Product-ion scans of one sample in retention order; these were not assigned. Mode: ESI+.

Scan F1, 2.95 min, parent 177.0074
m/z | Intensität
--- | ---
76.998 | 8
77.993 | 6
79.022 | 2
86.003 | 34
86.997 | 23
87.997 | 6
91.053 | 3
95.009 | 100
96.005 | 23
97.005 | 9
97.997 | 3
104.014 | 62
105.012 | 11
107.000 | 5
107.999 | 5
108.996 | 2
116.006 | 21
117.003 | 17
118.001 | 14
125.010 | 8
126.011 | 4
138.001 | 2
146.006 | 5
147.006 | 3

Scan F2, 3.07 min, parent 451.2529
m/z | Intensität
--- | ---
79.020 | 100
80.020 | 4
93.069 | 3
125.058 | 3
145.103 | 4
153.055 | 2
159.120 | 3
171.121 | 2
337.221 | 11
339.228 | 2
355.228 | 13
356.233 | 3
373.241 | 11
374.247 | 2

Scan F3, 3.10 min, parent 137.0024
m/z | Intensität
--- | ---
70.984 | 3
73.980 | 3
74.014 | 3
77.988 | 13
78.992 | 3
85.909 | 3
86.003 | 35
86.992 | 100
87.022 | 3
87.935 | 3
87.996 | 3
90.949 | 5
94.984 | 3
95.009 | 90
95.966 | 3
95.999 | 91
96.105 | 4
97.003 | 2
98.984 | 3
100.001 | 4
104.015 | 48
105.004 | 7
107.995 | 3
116.006 | 50
118.954 | 3
118.996 | 3
125.010 | 3
134.944 | 4
134.981 | 3

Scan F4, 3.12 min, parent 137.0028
m/z | Intensität
--- | ---
69.988 | 4
72.943 | 2
74.004 | 4
76.997 | 8
77.987 | 28
86.003 | 27
86.113 | 3
86.993 | 95
87.079 | 4
87.928 | 5
88.993 | 3
89.996 | 2
90.057 | 3
93.092 | 2
94.084 | 3
94.946 | 2
95.009 | 100
95.999 | 55
97.003 | 14
99.003 | 5
102.952 | 4
103.944 | 2
104.014 | 22
106.010 | 3
107.989 | 2
109.989 | 2
116.006 | 10
116.155 | 3
118.000 | 3
118.948 | 5
118.995 | 3
125.011 | 8

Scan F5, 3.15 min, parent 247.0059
m/z | Intensität
--- | ---
90.902 | 11
92.901 | 6
93.987 | 4
99.003 | 12
102.141 | 4
108.913 | 5
109.914 | 3
109.979 | 3
124.088 | 4
125.002 | 13
136.982 | 3
140.997 | 16
142.979 | 4
143.012 | 71
143.984 | 50
144.016 | 3
153.896 | 46
159.007 | 93
159.118 | 3
159.155 | 3
167.060 | 4
168.848 | 3
168.919 | 49
168.990 | 36
169.991 | 3
171.878 | 3
171.905 | 65
173.903 | 5
177.016 | 7
186.929 | 100
187.002 | 79
187.933 | 3
189.917 | 21
204.939 | 17
218.178 | 3
239.909 | 3

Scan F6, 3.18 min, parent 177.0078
m/z | Intensität
--- | ---
76.999 | 4
77.989 | 6
86.003 | 25
86.996 | 18
88.000 | 2
91.053 | 2
95.009 | 100
96.006 | 29
97.000 | 5
104.014 | 44
105.012 | 13
107.001 | 4
108.002 | 3
108.997 | 5
116.006 | 23
117.004 | 17
118.000 | 9
118.945 | 2
125.010 | 15
126.009 | 5
146.008 | 8
147.006 | 9

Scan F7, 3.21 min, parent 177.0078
m/z | Intensität
--- | ---
76.997 | 5
86.003 | 32
86.113 | 2
86.995 | 21
87.998 | 10
91.049 | 3
95.009 | 100
96.007 | 35
97.003 | 10
103.987 | 3
104.014 | 60
105.013 | 9
106.004 | 2
107.001 | 3
108.995 | 12
116.006 | 27
117.005 | 20
117.029 | 2
117.999 | 8
118.995 | 3
125.012 | 16
126.008 | 9
127.007 | 2
146.008 | 8
147.006 | 8
152.993 | 3

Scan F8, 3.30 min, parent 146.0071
m/z | Intensität
--- | ---
69.980 | 7
71.930 | 18
72.937 | 20
77.984 | 10
78.987 | 24
86.001 | 100
86.992 | 85
87.923 | 9
87.996 | 10
88.118 | 11
88.913 | 8
88.965 | 22
89.968 | 6
90.949 | 22
91.954 | 5
95.010 | 84
96.000 | 48
98.965 | 9
100.852 | 15
100.943 | 33
101.939 | 7
103.994 | 11
104.015 | 60
105.031 | 8
108.957 | 25
114.106 | 6
116.005 | 13
116.908 | 28
116.990 | 11
118.908 | 12
120.046 | 13
125.012 | 17
128.921 | 9
134.918 | 18
136.942 | 8
137.944 | 11

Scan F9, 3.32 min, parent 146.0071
m/z | Intensität
--- | ---
70.959 | 6
74.949 | 3
76.994 | 7
77.986 | 17
78.991 | 6
86.004 | 32
86.993 | 62
87.984 | 5
87.998 | 8
88.969 | 26
89.937 | 4
90.940 | 11
95.009 | 100
95.997 | 9
96.999 | 6
99.969 | 9
104.015 | 24
106.983 | 14
107.949 | 4
108.949 | 4
116.006 | 14
116.910 | 4
117.910 | 6
118.950 | 4
119.919 | 10
120.906 | 4
120.930 | 3
120.959 | 6
123.960 | 6
128.972 | 4
134.890 | 2
134.918 | 8
136.915 | 19

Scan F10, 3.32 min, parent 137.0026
m/z | Intensität
--- | ---
76.997 | 8
77.970 | 4
77.988 | 23
78.016 | 2
78.996 | 3
79.023 | 2
86.003 | 28
86.992 | 74
87.114 | 2
87.930 | 2
87.996 | 8
94.984 | 3
95.009 | 100
95.999 | 61
96.109 | 2
97.000 | 6
98.932 | 3
98.988 | 3
104.014 | 29
106.099 | 2
108.008 | 3
116.007 | 9
118.950 | 3
125.012 | 4

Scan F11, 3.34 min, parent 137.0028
m/z | Intensität
--- | ---
69.977 | 3
71.011 | 2
73.994 | 5
74.014 | 6
76.906 | 3
76.996 | 12
77.987 | 33
80.059 | 2
84.044 | 4
86.002 | 33
86.961 | 2
86.993 | 100
87.928 | 4
87.993 | 8
90.054 | 4
95.009 | 86
95.999 | 85
97.004 | 4
99.007 | 5
100.936 | 2
102.952 | 6
104.014 | 70
106.998 | 4
107.990 | 4
108.010 | 3
109.986 | 2
116.006 | 9
116.995 | 4
118.021 | 3
125.008 | 12

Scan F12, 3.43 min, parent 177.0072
m/z | Intensität
--- | ---
76.998 | 10
77.995 | 5
86.003 | 28
86.996 | 15
87.999 | 5
91.052 | 2
95.009 | 100
96.006 | 38
97.004 | 16
104.014 | 50
105.011 | 12
106.010 | 3
107.001 | 4
108.995 | 8
109.997 | 2
116.006 | 13
117.002 | 14
118.001 | 8
125.011 | 5
126.010 | 7
138.001 | 3
146.008 | 6
147.006 | 5

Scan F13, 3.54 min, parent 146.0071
m/z | Intensität
--- | ---
70.959 | 9
71.928 | 5
72.937 | 18
77.986 | 15
78.015 | 4
86.005 | 41
86.994 | 27
88.968 | 14
89.006 | 7
90.104 | 3
90.949 | 16
91.948 | 4
95.009 | 100
95.950 | 8
96.000 | 48
99.006 | 8
100.942 | 11
104.014 | 70
108.957 | 7
109.967 | 4
109.988 | 6
113.964 | 4
116.909 | 6
116.978 | 4
118.991 | 8
120.921 | 3
125.914 | 4
129.930 | 2
134.922 | 17
136.919 | 4

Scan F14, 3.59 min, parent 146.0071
m/z | Intensität
--- | ---
71.928 | 5
72.938 | 17
77.000 | 9
77.923 | 6
77.985 | 11
86.001 | 10
86.037 | 8
86.992 | 25
88.966 | 11
89.903 | 10
89.990 | 12
90.946 | 21
91.948 | 13
95.008 | 100
95.998 | 50
97.004 | 38
100.076 | 5
102.953 | 5
104.015 | 53
107.002 | 6
108.918 | 7
108.995 | 8
116.004 | 8
116.909 | 31
117.057 | 7
118.908 | 5
118.925 | 17
119.906 | 5
128.975 | 7
133.913 | 13
134.921 | 9
135.924 | 5
136.919 | 16

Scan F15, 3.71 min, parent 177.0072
m/z | Intensität
--- | ---
70.977 | 3
72.102 | 3
76.997 | 5
77.976 | 2
77.988 | 5
78.998 | 4
79.019 | 3
85.949 | 3
86.003 | 32
86.994 | 9
87.994 | 11
95.009 | 100
95.105 | 6
96.006 | 37
97.003 | 10
97.997 | 2
104.015 | 48
105.014 | 12
107.014 | 3
107.999 | 4
108.994 | 3
116.007 | 43
117.005 | 17
118.000 | 12
120.000 | 5
125.010 | 9
126.011 | 9
138.001 | 4
146.008 | 8
147.008 | 6

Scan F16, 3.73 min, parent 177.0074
m/z | Intensität
--- | ---
76.999 | 6
86.003 | 35
86.995 | 14
87.998 | 5
91.051 | 5
95.009 | 100
96.008 | 32
97.001 | 12
99.005 | 3
99.989 | 4
102.954 | 2
104.014 | 41
104.949 | 2
105.011 | 9
107.000 | 4
107.984 | 3
108.960 | 2
108.995 | 5
116.006 | 27
117.004 | 21
118.003 | 7
118.995 | 2
119.999 | 3
120.944 | 3
125.011 | 15
126.009 | 15
128.002 | 3
137.002 | 3
137.999 | 3
146.008 | 10
147.005 | 18

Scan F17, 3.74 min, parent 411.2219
m/z | Intensität
--- | ---
79.020 | 100
83.052 | 6
109.105 | 13
117.069 | 6
119.084 | 10
136.127 | 4
143.085 | 7
145.066 | 5
146.063 | 4
147.118 | 15
149.085 | 5
157.033 | 5
157.067 | 6
161.098 | 9
174.060 | 5
185.077 | 4
185.133 | 14
198.141 | 5
199.114 | 4
207.035 | 6
220.045 | 4
231.138 | 8
247.059 | 10
254.007 | 4
287.206 | 7
297.180 | 4
297.205 | 5
301.288 | 7
315.200 | 49
316.200 | 6
319.294 | 5
333.206 | 36
334.202 | 11
351.215 | 5
373.170 | 5
393.342 | 7

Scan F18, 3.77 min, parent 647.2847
m/z | Intensität
--- | ---
109.101 | 7
145.028 | 8
153.019 | 9
163.039 | 54
164.046 | 8
165.018 | 100
179.033 | 85
180.038 | 9
183.029 | 34
191.035 | 9
197.041 | 9
205.048 | 7
243.067 | 9
285.075 | 9
295.093 | 10
299.129 | 9
301.071 | 71
302.074 | 8
309.120 | 6
315.087 | 65
316.090 | 17
341.102 | 8
353.184 | 8
355.120 | 6
359.218 | 11
433.199 | 8
451.214 | 57
452.218 | 16
469.223 | 6
493.225 | 9
511.236 | 35
512.242 | 12
537.177 | 11
587.265 | 7
629.278 | 7
647.286 | 68

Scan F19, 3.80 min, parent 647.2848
m/z | Intensität
--- | ---
109.101 | 7
147.045 | 11
153.021 | 7
154.027 | 6
157.103 | 6
159.115 | 5
161.133 | 5
163.039 | 8
165.019 | 100
166.020 | 11
167.030 | 5
179.035 | 18
181.046 | 6
183.028 | 33
205.046 | 7
213.099 | 5
269.080 | 7
285.077 | 61
286.079 | 10
289.073 | 8
301.071 | 29
301.187 | 5
302.077 | 28
315.086 | 14
381.133 | 7
449.168 | 5
451.219 | 16
452.214 | 5
467.218 | 7
511.232 | 8
569.252 | 6
587.276 | 5
629.278 | 26
630.283 | 9
631.260 | 6
647.286 | 25

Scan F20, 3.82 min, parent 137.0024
m/z | Intensität
--- | ---
77.987 | 22
78.003 | 5
79.005 | 10
85.036 | 3
86.003 | 25
86.993 | 89
88.007 | 14
88.100 | 3
92.903 | 10
95.007 | 100
96.000 | 52
99.007 | 7
100.038 | 10
101.939 | 9
104.014 | 28
105.005 | 6
116.006 | 43
120.007 | 14

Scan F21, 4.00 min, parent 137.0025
m/z | Intensität
--- | ---
77.001 | 11
77.987 | 11
78.986 | 10
86.006 | 29
86.049 | 10
86.968 | 10
86.992 | 36
90.000 | 8
90.946 | 10
95.008 | 93
96.000 | 95
104.015 | 100
116.004 | 14
125.011 | 24

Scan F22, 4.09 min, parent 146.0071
m/z | Intensität
--- | ---
77.982 | 28
86.006 | 18
86.917 | 7
86.993 | 47
95.010 | 100
96.004 | 74
104.014 | 58
108.981 | 17
118.924 | 9
119.934 | 13
125.959 | 14
134.920 | 12

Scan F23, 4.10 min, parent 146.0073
m/z | Intensität
--- | ---
78.015 | 27
78.983 | 29
79.021 | 14
86.006 | 71
86.991 | 64
90.949 | 39
95.008 | 100
95.999 | 34
104.015 | 54
116.008 | 19
127.979 | 14
132.924 | 33
135.940 | 24
139.997 | 21

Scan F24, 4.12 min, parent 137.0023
m/z | Intensität
--- | ---
77.988 | 16
85.999 | 22
86.992 | 22
87.023 | 6
87.920 | 19
92.073 | 16
95.010 | 100
95.982 | 14
95.999 | 23
97.002 | 18
102.954 | 10
116.006 | 25

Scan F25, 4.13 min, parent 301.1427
m/z | Intensität
--- | ---
74.953 | 13
81.032 | 10
118.925 | 5
131.087 | 8
134.956 | 15
145.104 | 8
155.027 | 8
159.114 | 5
181.019 | 6
183.017 | 4
245.080 | 7
256.970 | 5
301.141 | 100

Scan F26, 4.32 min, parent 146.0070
m/z | Intensität
--- | ---
86.004 | 63
86.993 | 34
87.920 | 31
87.989 | 40
88.910 | 35
96.000 | 40
104.019 | 100
108.909 | 21
115.984 | 19
116.998 | 25
117.887 | 37
128.053 | 46
136.960 | 10

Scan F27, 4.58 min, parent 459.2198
m/z | Intensität
--- | ---
111.902 | 1
311.204 | 4
399.124 | 2
399.217 | 73
400.218 | 13
415.227 | 5
416.236 | 3
424.229 | 2
429.212 | 1
459.220 | 100

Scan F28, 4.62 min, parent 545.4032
m/z | Intensität
--- | ---
83.083 | 1
84.080 | 1
98.102 | 1
107.049 | 1
109.104 | 2
119.084 | 6
121.101 | 1
135.035 | 1
137.130 | 1
142.072 | 1
145.100 | 2
147.115 | 2
155.956 | 1
161.134 | 1
162.045 | 1
163.112 | 6
169.023 | 1
191.183 | 1
199.148 | 1
207.178 | 1
267.032 | 1
268.100 | 1
270.115 | 1
277.112 | 1
284.723 | 2
324.194 | 1
326.023 | 1
342.796 | 1
350.189 | 1
415.184 | 1
516.048 | 1
517.152 | 1
528.490 | 4
529.479 | 2
540.007 | 1
545.404 | 100

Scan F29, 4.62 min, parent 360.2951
m/z | Intensität
--- | ---
79.021 | 100
80.023 | 8
83.087 | 5
93.075 | 4
97.067 | 9
97.101 | 4
107.083 | 7
114.095 | 6
121.104 | 5
125.128 | 5
147.943 | 4
149.134 | 10
151.142 | 6
153.128 | 4
163.080 | 9
172.965 | 4
176.859 | 5
177.166 | 7
182.196 | 6
208.204 | 5
210.851 | 6
212.212 | 6
212.891 | 4
226.219 | 5
247.246 | 10
265.200 | 4
265.264 | 7
266.261 | 8
272.888 | 12
275.036 | 4
282.283 | 81
282.869 | 7
290.896 | 7
299.884 | 4
300.880 | 7
342.226 | 4

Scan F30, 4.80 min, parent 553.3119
m/z | Intensität
--- | ---
79.021 | 3
147.116 | 7
175.019 | 3
223.064 | 3
225.045 | 4
251.047 | 100
252.051 | 15
269.057 | 2
285.013 | 3
299.062 | 4
307.109 | 45
308.111 | 6
309.128 | 2
355.071 | 4
363.106 | 3
363.174 | 85
364.178 | 15
382.191 | 2
419.235 | 61
420.244 | 8
475.300 | 38
476.301 | 9

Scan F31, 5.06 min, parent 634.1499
m/z | Intensität
--- | ---
80.939 | 1
93.056 | 1
106.951 | 1
111.081 | 1
149.044 | 1
163.918 | 1
198.195 | 1
207.030 | 1
220.142 | 2
225.044 | 2
226.057 | 1
226.957 | 1
237.061 | 1
251.063 | 1
255.155 | 1
262.141 | 1
269.988 | 1
286.017 | 1
287.151 | 1
288.007 | 1
293.140 | 1
306.018 | 1
336.174 | 1
357.081 | 1
373.120 | 1
399.216 | 2
414.931 | 1
415.208 | 1
478.325 | 1
507.296 | 1
563.928 | 1
575.008 | 1
619.313 | 1
619.548 | 1
632.406 | 1
634.153 | 100

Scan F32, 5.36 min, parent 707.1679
m/z | Intensität
--- | ---
73.044 | 1
91.054 | 1
93.060 | 1
149.044 | 1
167.056 | 1
223.063 | 1
225.057 | 1
227.041 | 2
285.009 | 1
286.010 | 1
287.016 | 1
288.999 | 1
299.061 | 1
301.072 | 1
302.063 | 1
303.062 | 1
356.075 | 1
357.070 | 1
358.061 | 1
359.066 | 1
362.022 | 1
431.087 | 1
433.096 | 1
707.173 | 100

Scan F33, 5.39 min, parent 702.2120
m/z | Intensität
--- | ---
73.046 | 23
91.058 | 24
149.047 | 18
150.046 | 7
167.057 | 26
207.034 | 15
209.010 | 10
223.063 | 37
224.065 | 9
225.045 | 57
226.044 | 7
227.048 | 17
265.924 | 6
281.049 | 11
283.034 | 13
284.974 | 7
285.010 | 54
285.994 | 6
287.001 | 13
297.084 | 15
299.062 | 88
300.062 | 30
303.030 | 10
304.020 | 8
342.993 | 8
355.072 | 100
356.070 | 19
357.070 | 15
359.029 | 29
360.028 | 10
371.102 | 88
372.100 | 15
373.083 | 8
429.092 | 36
445.119 | 35
447.118 | 8

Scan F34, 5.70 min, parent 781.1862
m/z | Intensität
--- | ---
73.046 | 1
75.044 | 1
91.045 | 1
93.057 | 1
104.112 | 1
132.100 | 1
167.054 | 1
208.037 | 1
226.987 | 1
229.035 | 1
241.090 | 1
265.849 | 1
270.993 | 1
285.026 | 1
286.003 | 3
299.066 | 3
300.060 | 2
301.069 | 3
302.062 | 2
356.074 | 1
357.072 | 3
358.071 | 2
361.026 | 2
362.023 | 2
371.120 | 1
373.105 | 3
375.109 | 1
431.082 | 2
432.098 | 1
449.789 | 1
450.125 | 1
587.565 | 1
643.016 | 1
765.515 | 1
779.169 | 1
781.192 | 100

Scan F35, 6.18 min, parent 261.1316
m/z | Intensität
--- | ---
92.949 | 6
96.082 | 2
116.973 | 4
125.941 | 2
129.076 | 5
132.059 | 3
133.976 | 3
137.062 | 3
138.934 | 3
140.937 | 3
140.958 | 3
147.085 | 2
148.070 | 3
155.954 | 7
161.091 | 9
164.085 | 2
164.112 | 2
164.976 | 3
165.071 | 5
170.995 | 17
172.949 | 4
175.112 | 3
185.126 | 3
190.992 | 3
193.997 | 6
200.953 | 2
202.987 | 2
210.888 | 2
217.067 | 6
228.893 | 5
232.997 | 2
233.897 | 3
238.003 | 3
238.883 | 3
251.911 | 3
261.131 | 100

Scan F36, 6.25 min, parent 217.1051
m/z | Intensität
--- | ---
80.947 | 25
93.956 | 12
110.901 | 10
130.919 | 13
135.972 | 5
147.991 | 15
175.911 | 15
177.128 | 10
203.084 | 10
217.104 | 100

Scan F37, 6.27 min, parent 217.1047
m/z | Intensität
--- | ---
112.913 | 6
121.088 | 9
123.878 | 13
130.923 | 12
134.931 | 5
135.923 | 7
140.917 | 4
153.934 | 4
159.071 | 7
160.940 | 9
186.091 | 10
217.105 | 100

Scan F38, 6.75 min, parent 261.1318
m/z | Intensität
--- | ---
79.021 | 4
115.054 | 3
124.937 | 4
125.105 | 4
131.052 | 3
133.976 | 2
135.003 | 3
148.051 | 3
152.987 | 2
153.958 | 2
154.947 | 12
155.960 | 2
161.101 | 4
171.001 | 3
189.007 | 3
189.096 | 5
194.005 | 3
195.995 | 3
210.878 | 3
212.017 | 3
219.095 | 2
220.165 | 4
228.894 | 7
229.896 | 4
251.907 | 2
256.888 | 3
261.131 | 100

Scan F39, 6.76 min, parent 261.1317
m/z | Intensität
--- | ---
77.002 | 8
92.936 | 10
105.070 | 10
122.889 | 5
131.049 | 6
132.056 | 4
133.065 | 8
133.975 | 5
141.932 | 8
145.077 | 5
152.954 | 10
154.946 | 3
154.971 | 4
155.956 | 5
157.067 | 5
159.085 | 4
164.105 | 5
170.986 | 10
172.954 | 5
172.993 | 15
176.002 | 4
178.094 | 5
180.986 | 5
181.992 | 3
185.879 | 5
189.006 | 3
190.953 | 8
190.984 | 6
210.886 | 13
220.171 | 4
220.865 | 4
228.906 | 7
232.956 | 4
238.005 | 5
256.881 | 8
261.132 | 100

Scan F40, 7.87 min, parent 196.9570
m/z | Intensität
--- | ---
79.019 | 26
85.942 | 15
90.947 | 19
90.984 | 14
93.955 | 10
94.943 | 10
96.938 | 11
107.952 | 19
108.958 | 79
113.950 | 14
119.934 | 40
120.941 | 27
122.920 | 9
124.939 | 17
126.971 | 18
134.956 | 100
135.955 | 17
136.936 | 15
137.966 | 14
139.945 | 14
141.920 | 17
141.988 | 12
149.919 | 11
150.959 | 48
152.935 | 10
152.972 | 37
152.995 | 15
154.929 | 18
155.949 | 28
157.935 | 15
158.985 | 14
167.919 | 14
168.960 | 11
169.932 | 24
170.961 | 9
183.959 | 18

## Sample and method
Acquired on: Maxis II HD Bruker q-TOF
Run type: standard
Title: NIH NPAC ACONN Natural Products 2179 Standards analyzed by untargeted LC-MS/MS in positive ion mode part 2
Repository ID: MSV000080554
